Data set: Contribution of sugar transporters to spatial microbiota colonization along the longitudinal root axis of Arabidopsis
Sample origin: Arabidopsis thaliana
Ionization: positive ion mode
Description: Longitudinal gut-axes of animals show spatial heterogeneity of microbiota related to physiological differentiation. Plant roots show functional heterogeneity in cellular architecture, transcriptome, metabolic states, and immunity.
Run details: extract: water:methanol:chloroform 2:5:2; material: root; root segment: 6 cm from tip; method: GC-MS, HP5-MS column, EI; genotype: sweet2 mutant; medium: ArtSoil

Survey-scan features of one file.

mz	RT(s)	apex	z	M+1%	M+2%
434.2	885	4.3e3	-	-	-
381.1	885	3.8e3	-	-	-
258.1	885	3.8e3	-	-	-
315.1	885	3.8e3	-	-	-
422.2	885	3.7e3	1	44	19
68.0	885	3.7e3	-	-	-
351.1	885	3.6e3	-	-	-
363.2	885	3.4e3	-	-	-
314.1	885	3.3e3	-	-	-
421.2	885	3.0e3	-	-	-
348.1	885	3.0e3	-	-	-
284.1	885	3.0e3	-	-	-
80.0	885	2.7e3	-	-	-
408.2	885	2.6e3	-	-	-
435.2	885	2.3e3	-	-	-
166.0	885	2.3e3	-	-	-
329.1	885	2.2e3	-	-	-
406.2	885	2.0e3	-	-	-
479.2	885	1.9e3	-	-	-
197.0	885	1.7e3	-	-	-
402.1	885	1.6e3	-	-	-
250.0	885	1.6e3	-	-	-
255.1	886	2.6e3	-	-	-
524.3	886	2.5e3	1	55	21
125.0	886	1.8e3	-	-	-
174.1	888	7.0e3	-	-	-
317.2	888	4.4e3	-	-	-
313.2	888	1.7e3	-	-	-
318.1	888	1.7e3	-	-	-
188.0	889	3.3e3	-	-	-
273.1	889	3.5e3	-	-	-
154.1	889	4.9e3	-	-	-
185.0	889	1.5e3	-	-	-
303.1	889	5.4e3	1	26	-
254.1	889	2.0e3	-	-	-
406.1	890	1.8e3	1	34	19
299.2	893	5.6e3	-	-	-
249.0	894	2.1e3	-	-	-
88.0	894	3.3e3	-	-	-
156.0	894	2.5e3	-	-	-
171.0	894	2.1e3	-	-	-
203.1	894	1.2e4	-	-	-
83.1	894	8.1e3	-	-	-
116.1	894	6.4e3	-	-	-
132.0	894	5.7e3	-	-	-
210.1	894	4.3e3	1	22	13
113.0	894	4.0e3	-	-	-
228.1	894	3.2e3	-	-	-
144.0	894	3.0e3	-	-	-
87.0	894	2.9e3	-	-	-
85.0	894	2.7e3	-	-	-
151.0	894	2.7e3	-	-	-
317.1	894	2.4e3	-	-	-
261.1	894	2.2e3	-	-	-
263.0	894	2.0e3	-	-	-
316.1	894	2.0e3	-	-	-
70.0	894	1.9e3	-	-	-
111.0	894	1.9e3	-	-	-
241.1	894	1.8e3	-	-	-
481.2	894	1.7e3	1	51	-
234.1	895	1.5e4	-	-	-
143.0	895	1.5e4	-	-	-
268.1	895	1.3e4	-	-	-
101.0	895	1.3e4	-	-	-
274.1	895	1.3e4	-	-	-
306.1	895	1.3e4	-	-	-
186.1	895	1.1e4	-	-	-
337.1	895	1.1e4	1	31	17
175.0	895	1.0e4	-	-	-
300.1	895	1.0e4	1	26	-
102.1	895	9.4e3	-	-	-
172.1	895	9.3e3	-	-	-
243.1	895	9.3e3	-	-	-
244.1	895	8.1e3	-	-	-
173.1	895	8.1e3	-	-	-
242.1	895	8.1e3	-	-	-
169.0	895	8.1e3	-	-	-
246.1	895	8.0e3	-	-	-
273.1	895	7.6e3	-	-	-
216.1	895	7.5e3	-	-	-
245.1	895	7.2e3	-	-	-
232.1	895	6.8e3	-	-	-
247.1	895	6.2e3	-	-	-
145.0	895	6.2e3	-	-	-
215.0	895	5.7e3	-	-	-
347.1	895	5.7e3	-	-	-
342.1	895	5.6e3	-	-	-
115.0	895	5.3e3	-	-	-
275.1	895	5.3e3	-	-	-
344.1	895	5.2e3	1	32	27
259.1	895	5.2e3	-	-	-
188.1	895	5.0e3	-	-	-
374.1	895	4.9e3	1	39	-
262.1	895	4.9e3	-	-	-
332.1	895	4.8e3	-	-	-
304.1	895	4.8e3	-	-	-
270.1	895	4.4e3	-	-	-
114.0	895	4.3e3	-	-	-
142.0	895	4.3e3	-	-	-
187.0	895	4.2e3	-	-	-
265.1	895	4.0e3	1	28	-
97.0	895	4.0e3	-	-	-
464.2	895	3.9e3	1	43	-
174.1	895	3.9e3	-	-	-
178.1	895	3.9e3	-	-	-
209.0	895	3.4e3	-	-	-
276.1	895	3.2e3	-	-	-
96.0	895	3.2e3	-	-	-
84.0	895	3.0e3	-	-	-
358.1	895	2.9e3	-	-	-
196.0	895	2.8e3	-	-	-
343.1	895	2.8e3	-	-	-
99.0	895	2.8e3	-	-	-
182.0	895	2.7e3	-	-	-
170.0	895	2.7e3	-	-	-
303.1	895	2.7e3	-	-	-
366.2	895	2.6e3	-	-	-
176.0	895	2.5e3	-	-	-
248.1	895	2.4e3	-	-	-
141.0	895	2.4e3	-	-	-
334.1	895	2.3e3	-	-	-
349.1	895	2.3e3	-	-	-
179.0	895	2.2e3	-	-	-
61.0	895	2.2e3	-	-	-
390.2	895	2.2e3	-	-	-
155.0	895	2.0e3	-	-	-
379.1	895	2.0e3	-	-	-
82.0	895	1.9e3	-	-	-
86.0	895	1.8e3	-	-	-
363.1	895	1.7e3	-	-	-
376.2	895	1.3e4	1	31	19
269.1	895	6.6e3	-	-	-
365.2	895	6.2e3	-	-	-
302.1	895	6.2e3	-	-	-
331.1	895	4.9e3	-	-	-
333.1	895	3.9e3	-	-	-
128.0	895	3.8e3	-	-	-
364.1	895	3.3e3	-	-	-
480.3	895	3.1e3	-	-	-
200.0	895	2.9e3	-	-	-
260.1	895	2.9e3	-	-	-
154.0	895	2.5e3	-	-	-
240.1	895	2.4e3	-	-	-
348.1	895	2.2e3	-	-	-
448.2	895	2.1e3	1	45	29
256.0	895	1.8e3	-	-	-
185.0	895	1.7e3	-	-	-
405.1	895	1.7e3	-	-	-
180.0	895	1.5e3	-	-	-
202.1	895	8.2e3	-	-	-
328.1	896	3.3e3	-	-	-
280.1	897	2.4e3	-	-	-
245.1	898	3.2e3	-	-	-
299.1	898	1.9e3	-	-	-
390.0	898	1.7e3	1	43	22
262.1	898	1.6e3	-	-	-
206.1	900	2.4e3	-	-	-
204.1	900	1.5e4	-	-	-
244.0	901	4.5e3	-	-	-
205.1	901	9.3e3	-	-	-
307.1	901	1.8e3	-	-	-
319.1	901	7.2e3	1	28	17
188.0	904	1.5e3	-	-	-
160.0	905	2.0e3	-	-	-
319.1	905	2.3e3	-	-	-
333.1	906	7.0e3	-	-	-
205.1	906	6.8e3	1	22	-
334.1	906	3.1e3	-	-	-
345.1	906	2.1e3	-	-	-
117.0	906	5.9e3	-	-	-
359.1	906	2.0e3	-	-	-
259.0	906	1.6e3	-	-	-
281.0	908	3.1e3	1	31	23
72.1	910	4.1e3	-	-	-
129.0	910	4.9e3	-	-	-
189.0	910	3.5e3	-	-	-
332.1	910	2.8e3	-	-	-
170.1	910	2.5e3	-	-	-
157.0	910	2.4e3	-	-	-
130.0	910	2.3e3	-	-	-
319.1	910	2.3e3	-	-	-
361.2	910	1.0e4	1	36	20
204.1	910	6.6e3	-	-	-
103.1	910	6.1e3	-	-	-
169.0	910	3.6e3	-	-	-
243.0	910	3.1e3	-	-	-
271.0	911	2.6e3	-	-	-
246.0	917	1.9e3	-	-	-
227.0	917	2.0e3	-	-	-
333.1	919	3.9e3	1	36	25
292.1	920	3.5e3	-	-	-
135.0	920	1.6e3	-	-	-
103.0	920	1.4e4	1	13	-
319.1	920	6.4e3	1	33	19
169.0	920	6.2e3	-	-	-
157.0	920	5.8e3	-	-	-
332.1	920	4.6e3	-	-	-
221.0	920	4.2e3	1	20	16
190.1	920	4.1e3	-	-	-
244.1	920	3.5e3	-	-	-
